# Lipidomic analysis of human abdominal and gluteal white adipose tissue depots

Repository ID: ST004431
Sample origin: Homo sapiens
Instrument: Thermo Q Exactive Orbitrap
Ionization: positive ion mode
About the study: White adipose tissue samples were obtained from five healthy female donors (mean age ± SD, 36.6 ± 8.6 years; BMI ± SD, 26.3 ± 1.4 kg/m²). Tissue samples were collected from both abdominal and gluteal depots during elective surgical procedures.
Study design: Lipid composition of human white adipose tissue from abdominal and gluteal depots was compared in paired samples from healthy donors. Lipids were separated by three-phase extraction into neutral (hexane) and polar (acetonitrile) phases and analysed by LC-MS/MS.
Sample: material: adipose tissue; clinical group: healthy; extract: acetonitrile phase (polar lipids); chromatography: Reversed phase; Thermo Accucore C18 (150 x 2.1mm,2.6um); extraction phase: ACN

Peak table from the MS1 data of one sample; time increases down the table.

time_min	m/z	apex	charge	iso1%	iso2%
33.38	408.978	1.6e4	-	-	-
33.43	430.794	9.6e4	-	-	-
33.43	538.819	4.7e4	-	-	-
33.43	403.833	4.6e4	-	-	-
33.43	266.928	3.5e4	-	-	-
33.43	414.897	2.0e4	-	-	-
33.43	526.846	1.7e4	-	-	-
33.47	284.939	4.4e4	-	-	-
33.47	593.713	4.1e4	-	-	-
33.47	645.244	2.8e4	-	-	-
33.47	315.909	2.7e4	-	-	-
33.47	296.865	2.3e4	-	-	-
33.47	484.895	2.2e4	-	-	-
33.47	325.918	2.0e4	-	-	-
33.52	456.944	3.5e4	-	-	-
33.52	370.916	2.6e4	-	-	-
33.52	600.788	2.1e4	-	-	-
33.52	659.585	2.1e4	-	-	-
33.52	264.967	2.0e4	-	-	-
33.52	436.930	1.9e4	-	-	-
33.56	274.976	2.8e4	-	-	-
33.56	459.848	2.5e4	-	-	-
33.56	437.914	2.3e4	-	-	-
33.56	668.776	2.2e4	-	-	-
33.56	601.525	2.0e4	-	-	-
33.56	463.891	1.9e4	-	-	-
33.56	288.862	1.8e4	-	-	-
33.56	736.762	1.7e4	-	-	-
33.56	298.202	1.6e4	-	-	-
33.61	678.798	2.9e4	-	-	-
33.61	335.033	1.9e4	-	-	-
33.61	402.235	1.9e4	-	-	-
33.61	306.873	1.8e4	-	-	-
33.65	761.479	3.3e4	-	-	-
33.65	527.835	2.5e4	-	-	-
33.65	440.811	2.3e4	-	-	-
33.65	292.987	2.2e4	-	-	-
33.65	445.961	2.1e4	-	-	-
33.65	336.913	1.9e4	-	-	-
33.65	278.854	1.8e4	-	-	-
33.70	486.809	3.3e4	-	-	-
33.70	546.866	3.2e4	-	-	-
33.70	454.293	2.3e4	-	-	-
33.70	666.922	2.1e4	-	-	-
33.70	540.910	2.0e4	-	-	-
33.70	384.297	1.6e4	-	-	-
33.74	348.933	3.1e4	-	-	-
33.74	593.379	2.4e4	-	-	-
33.74	735.063	2.1e4	-	-	-
33.74	667.091	2.0e4	-	-	-
33.79	610.811	3.3e4	-	-	-
33.79	752.742	2.4e4	-	-	-
33.83	684.754	2.5e4	-	-	-
33.83	616.767	2.2e4	-	-	-
33.83	519.905	1.9e4	-	-	-
33.83	271.117	1.9e4	-	-	-
33.83	313.201	1.8e4	-	-	-
33.83	346.010	1.6e4	-	-	-
33.88	385.904	3.6e4	-	-	-
33.88	346.223	1.8e4	-	-	-
33.88	552.396	1.7e4	-	-	-
33.88	570.830	1.5e4	-	-	-
33.93	274.202	2.8e4	-	-	-
33.93	314.197	1.8e4	-	-	-
33.93	410.849	1.8e4	-	-	-
33.97	430.875	3.0e4	-	-	-
33.97	300.835	1.6e4	-	-	-
33.97	508.371	1.5e4	-	-	-
34.02	623.230	2.5e4	-	-	-
34.02	542.823	1.9e4	-	-	-
34.02	261.132	1.5e4	-	-	-
34.06	448.365	2.1e4	-	-	-
34.06	571.787	1.8e4	-	-	-
34.06	311.259	1.7e4	-	-	-
34.06	274.165	1.6e4	-	-	-
34.11	726.459	1.7e4	-	-	-
34.15	518.434	1.8e4	-	-	-
34.20	746.785	2.1e4	-	-	-
34.20	752.801	2.0e4	-	-	-
34.20	423.276	1.6e4	-	-	-
34.20	558.439	1.5e4	-	-	-
34.25	592.374	1.8e4	-	-	-
34.29	436.343	1.9e4	-	-	-
34.29	358.296	1.9e4	-	-	-
34.34	292.916	2.0e4	-	-	-
34.34	490.375	1.7e4	-	-	-
34.38	618.772	2.0e4	-	-	-
34.38	532.386	1.7e4	-	-	-
34.43	314.233	2.0e4	-	-	-
34.43	356.280	2.0e4	-	-	-
34.47	334.223	1.9e4	-	-	-
34.47	645.791	1.7e4	-	-	-
34.52	257.163	1.8e4	-	-	-
34.52	399.348	1.5e4	-	-	-
34.56	284.223	1.9e4	-	-	-
34.56	645.243	1.8e4	-	-	-
34.56	374.255	1.7e4	-	-	-
34.65	333.335	1.8e4	-	-	-
34.65	416.866	1.8e4	-	-	-
34.70	487.106	1.6e4	-	-	-
34.74	484.895	2.0e4	-	-	-
